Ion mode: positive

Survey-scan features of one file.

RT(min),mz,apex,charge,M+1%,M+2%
0.08,113.964,5.6e1,-,-,-
0.08,106.992,7.0e0,-,-,-
0.09,159.964,8.1e0,-,-,-
0.12,135.945,1.5e1,-,-,-
0.13,102.014,8.2e0,-,-,-
0.14,107.952,1.1e1,-,-,-
0.14,184.980,8.1e0,-,-,-
0.15,142.964,1.3e1,-,-,-
0.17,241.888,1.0e1,-,-,-
0.18,115.972,7.1e0,-,-,-
0.19,453.776,6.1e0,-,-,-
0.21,143.960,2.5e1,-,-,-
0.24,117.936,2.4e1,-,-,-
0.25,128.950,4.0e1,-,-,-
0.25,135.950,1.4e1,-,-,-
0.25,100.933,7.1e0,-,-,-
0.26,156.972,9.1e0,-,-,-
0.26,154.969,6.1e0,-,-,-
0.26,111.021,6.1e0,-,-,-
0.27,107.951,8.1e0,-,-,-
0.29,145.935,3.0e1,-,-,-
0.29,163.946,6.1e0,-,-,-
0.31,118.945,1.6e1,-,-,-
0.31,112.956,1.2e1,-,-,-
0.32,143.961,2.4e1,-,-,-
0.36,139.024,7.1e0,-,-,-
0.36,156.965,6.1e0,-,-,-
0.38,115.968,1.0e1,-,-,-
0.38,107.952,1.0e1,-,-,-
0.39,117.939,2.4e1,-,-,-
0.40,145.931,2.4e1,-,-,-
0.41,128.953,3.1e1,-,-,-
0.42,158.007,1.5e1,-,-,-
0.43,139.971,1.3e1,-,-,-
0.43,101.966,6.1e0,-,-,-
0.45,115.964,6.1e0,-,-,-
0.46,117.936,2.6e1,-,-,-
0.46,158.001,1.7e1,-,-,-
0.48,102.090,8.1e0,-,-,-
0.49,143.959,1.7e1,-,-,-
0.50,106.993,6.1e0,-,-,-
0.51,130.966,3.5e1,-,-,-
0.51,142.966,2.1e1,-,-,-
0.51,118.944,1.2e1,-,-,-
0.52,128.951,3.8e1,-,-,-
0.52,107.951,1.0e1,-,-,-
0.52,114.976,8.4e0,-,-,-
0.53,106.996,6.4e0,-,-,-
0.57,154.967,6.9e0,-,-,-
0.58,113.966,5.2e1,-,-,-
0.58,102.092,1.1e1,-,-,-
0.60,117.934,2.3e1,-,-,-
0.60,158.002,1.7e1,-,-,-
0.60,106.990,7.0e0,-,-,-
0.61,118.947,1.3e1,-,-,-
0.62,186.957,2.0e1,-,-,-
0.62,163.945,9.1e0,-,-,-
0.62,115.967,6.1e0,-,-,-
0.63,107.955,9.1e0,-,-,-
0.63,102.013,1.1e1,-,-,-
0.63,112.951,6.5e0,-,-,-
0.67,139.965,1.2e1,-,-,-
0.68,146.164,3.4e1,-,-,-
0.69,147.050,8.6e0,-,-,-
0.70,100.025,4.7e1,-,-,-
0.70,481.859,2.6e1,-,-,-
0.70,582.873,1.8e1,-,-,-
0.70,868.826,1.7e1,-,-,-
0.71,412.920,5.2e1,-,-,-
0.71,300.900,4.7e1,-,-,-
0.71,496.912,3.5e1,-,-,-
0.71,243.018,3.4e1,-,-,-
0.71,105.004,3.3e1,-,-,-
0.71,330.854,2.1e1,-,-,-
0.71,484.853,1.6e1,-,-,-
0.72,263.932,4.4e1,-,-,-
0.72,133.000,3.6e1,-,-,-
0.72,450.905,3.4e1,-,-,-
0.72,285.897,2.9e1,-,-,-
0.72,170.069,2.5e1,-,-,-
0.72,149.956,2.4e1,-,-,-
0.72,106.008,7.1e0,-,-,-
0.72,242.930,7.1e0,-,-,-
0.73,181.991,8.1e0,-,-,-
0.78,866.584,5.6e1,-,-,-
0.78,1536.267,4.9e1,-,-,-
0.78,1336.366,4.0e1,-,-,-
0.79,1370.356,5.8e1,-,-,-
0.79,210.883,5.7e1,-,-,-
0.80,1246.378,3.9e1,-,-,-
0.82,914.560,4.7e1,-,-,-
0.83,133.060,3.5e1,-,-,-
0.84,668.764,2.0e1,-,-,-
0.85,120.064,3.7e1,-,-,-
0.85,149.066,4.9e1,-,-,-
0.87,118.084,5.1e1,-,-,-
0.87,203.055,2.9e1,-,-,-
0.89,202.956,2.1e1,-,-,-
0.90,159.052,3.7e1,-,-,-
0.91,157.013,2.4e1,-,-,-
0.92,264.022,4.7e1,-,-,-
0.93,161.091,4.4e1,-,-,-
0.93,134.044,3.2e1,-,-,-
0.94,115.039,3.6e1,-,-,-
0.94,945.256,2.3e1,-,-,-
0.95,109.028,4.5e1,-,-,-
0.95,149.062,1.7e1,-,-,-
0.95,106.051,1.2e1,-,-,-
0.96,366.114,4.7e1,-,-,-
0.96,414.047,4.7e1,-,-,-
0.96,136.063,4.5e1,-,-,-
0.96,836.116,4.2e1,-,-,-
0.96,525.654,3.0e1,-,-,-
0.96,475.169,1.7e1,-,-,-
0.96,397.044,3.4e1,-,-,-
0.96,354.100,1.4e1,-,-,-
0.97,138.056,2.8e1,-,-,-
0.98,265.019,3.9e1,-,-,-
0.98,776.110,3.6e1,-,-,-
0.98,797.123,2.8e1,-,-,-
0.99,499.101,2.2e1,-,-,-
0.99,673.177,2.1e1,-,-,-
0.99,530.056,1.8e1,-,-,-
0.99,230.987,1.7e1,-,-,-
0.99,174.890,1.7e1,-,-,-
1.00,219.022,1.4e1,-,-,-
1.01,460.193,5.1e1,-,-,-
1.01,275.996,4.9e1,-,-,-
1.01,463.065,1.9e1,-,-,-
1.03,494.010,1.8e1,-,-,-
1.06,128.953,1.3e1,-,-,-
1.06,332.964,8.8e0,-,-,-
1.07,362.995,2.1e1,-,-,-
1.07,102.092,1.1e1,-,-,-
1.07,247.043,3.2e1,-,-,-
1.07,265.012,1.8e1,-,-,-
1.08,152.061,9.1e0,-,-,-
1.09,277.029,4.9e1,-,-,-
1.09,348.069,2.5e1,-,-,-
1.09,143.029,1.1e1,-,-,-
1.10,185.006,2.7e1,-,-,-
1.10,264.020,1.9e1,-,-,-
1.10,306.003,1.3e1,-,-,-
1.10,183.970,7.1e0,-,-,-
1.11,157.014,2.3e1,-,-,-
1.11,285.922,1.2e1,-,-,-
1.12,393.985,2.0e1,-,-,-
1.12,322.969,3.8e1,-,-,-
1.12,205.951,2.7e1,-,-,-
1.12,230.998,1.5e1,-,-,-
1.12,384.074,1.0e1,-,-,-
1.12,134.040,7.1e0,-,-,-
1.12,215.967,6.1e0,-,-,-
1.13,101.024,6.1e0,-,-,-
1.14,362.999,3.0e1,-,-,-
1.15,143.029,1.1e1,-,-,-
1.15,138.052,9.1e0,-,-,-
1.16,348.060,2.0e1,-,-,-
1.16,145.961,7.1e0,-,-,-
1.17,260.975,1.1e1,-,-,-
1.18,130.052,3.1e1,-,-,-
1.18,130.048,3.4e1,-,-,-
1.18,148.061,2.9e1,-,-,-
1.19,281.050,8.1e0,-,-,-
1.20,113.967,2.6e1,-,-,-
1.21,247.044,2.0e1,-,-,-
1.21,145.933,9.1e0,-,-,-
1.22,111.032,6.1e0,-,-,-
1.23,127.041,1.3e1,-,-,-
1.23,102.091,8.3e0,-,-,-
1.24,110.008,7.1e0,-,-,-
1.25,134.044,7.5e0,-,-,-
1.26,396.034,1.7e1,-,-,-
1.27,157.019,1.8e1,-,-,-
1.30,136.063,4.7e1,-,-,-
1.30,112.050,2.7e1,-,-,-
1.30,102.095,6.1e0,-,-,-
1.31,364.061,5.1e1,-,-,-
1.31,130.054,1.9e1,-,-,-
1.31,133.053,9.1e0,-,-,-
1.32,158.966,2.2e1,-,-,-
1.32,124.035,1.8e1,-,-,-
1.32,203.055,8.1e0,-,-,-
1.33,161.090,3.3e1,-,-,-
1.34,158.961,2.8e1,-,-,-
1.34,193.923,6.1e0,-,-,-
1.34,130.968,2.9e1,-,-,-
1.36,169.013,5.1e1,-,-,-
1.36,114.971,1.1e1,-,-,-
1.37,242.989,5.3e1,-,-,-
1.37,141.960,5.2e1,1,10,-
1.37,381.086,3.2e1,-,-,-
1.37,431.958,1.0e1,-,-,-
1.38,158.001,9.0e0,-,-,-
1.38,135.948,7.1e0,-,-,-
1.39,134.040,9.1e0,-,-,-
1.40,143.957,1.1e1,-,-,-
1.40,303.964,1.0e1,-,-,-
1.40,118.083,7.1e0,-,-,-
1.40,189.041,1.6e1,-,-,-
